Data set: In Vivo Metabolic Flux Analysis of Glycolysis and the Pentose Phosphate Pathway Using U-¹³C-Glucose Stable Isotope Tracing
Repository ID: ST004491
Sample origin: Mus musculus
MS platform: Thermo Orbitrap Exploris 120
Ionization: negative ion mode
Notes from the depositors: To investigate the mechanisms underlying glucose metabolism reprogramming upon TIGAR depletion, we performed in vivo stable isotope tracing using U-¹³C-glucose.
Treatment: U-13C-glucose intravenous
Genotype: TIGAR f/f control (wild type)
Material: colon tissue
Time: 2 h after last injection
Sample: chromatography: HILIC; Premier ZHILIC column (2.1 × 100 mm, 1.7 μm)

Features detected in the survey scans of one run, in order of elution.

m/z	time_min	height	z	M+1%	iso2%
223.028	9.16	2.7e5	-	-	-
160.936	9.17	3.2e5	-	-	-
157.123	9.17	2.6e5	-	-	-
118.927	9.17	4.5e5	-	-	-
154.947	9.17	2.9e5	-	-	-
141.017	9.21	2.9e5	-	-	-
118.927	9.21	4.4e5	-	-	-
159.939	9.21	2.9e5	-	-	-
114.934	9.23	7.8e5	-	-	-
217.854	9.24	2.5e6	-	-	-
234.820	9.24	1.2e6	-	-	-
199.851	9.24	6.9e5	-	-	-
338.761	9.24	3.7e5	-	-	-
235.974	9.24	1.4e6	-	-	-
118.927	9.24	4.4e5	-	-	-
114.949	9.24	2.8e5	-	-	-
217.854	9.25	2.6e6	-	-	-
168.989	9.25	1.3e6	-	-	-
160.936	9.25	2.8e5	-	-	-
157.123	9.25	2.8e5	-	-	-
118.927	9.26	3.7e5	-	-	-
114.934	9.27	7.8e5	-	-	-
89.024	9.27	3.4e5	-	-	-
154.947	9.28	3.2e5	-	-	-
160.936	9.28	2.6e5	-	-	-
235.974	9.28	1.5e6	-	-	-
199.851	9.28	6.8e5	-	-	-
168.989	9.29	1.3e6	-	-	-
141.017	9.31	3.0e5	-	-	-
73.029	9.31	2.6e5	-	-	-
112.052	9.32	7.2e5	-	-	-
154.947	9.32	3.5e5	-	-	-
235.820	9.32	3.3e5	-	-	-
117.929	9.32	1.7e6	-	-	-
89.024	9.33	3.3e5	-	-	-
135.895	9.33	3.1e5	-	-	-
157.123	9.33	2.7e5	-	-	-
238.913	9.34	3.4e5	-	-	-
114.934	9.34	8.1e5	-	-	-
234.820	9.35	1.2e6	-	-	-
118.927	9.36	4.6e5	-	-	-
265.148	9.36	4.6e5	-	-	-
159.939	9.36	3.2e5	-	-	-
136.892	9.36	8.7e5	-	-	-
168.989	9.37	1.3e6	-	-	-
255.233	9.37	2.2e6	-	-	-
99.926	9.38	3.6e5	-	-	-
217.854	9.39	2.3e6	-	-	-
168.989	9.40	1.3e6	-	-	-
154.947	9.40	3.4e5	-	-	-
160.936	9.43	3.7e5	-	-	-
337.311	9.43	3.2e5	-	-	-
234.820	9.44	1.2e6	-	-	-
99.926	9.44	3.2e5	-	-	-
384.971	9.45	1.0e6	-	-	-
194.906	9.46	1.2e6	-	-	-
114.934	9.46	8.0e5	-	-	-
199.851	9.47	6.4e5	-	-	-
256.236	9.47	4.2e5	-	-	-
283.264	9.47	7.1e5	-	-	-
135.895	9.47	3.1e5	-	-	-
161.914	9.47	3.7e5	-	-	-
73.029	9.47	2.6e5	-	-	-
168.989	9.48	1.3e6	-	-	-
154.947	9.48	3.6e5	-	-	-
157.123	9.48	3.1e5	-	-	-
99.926	9.48	3.0e5	-	-	-
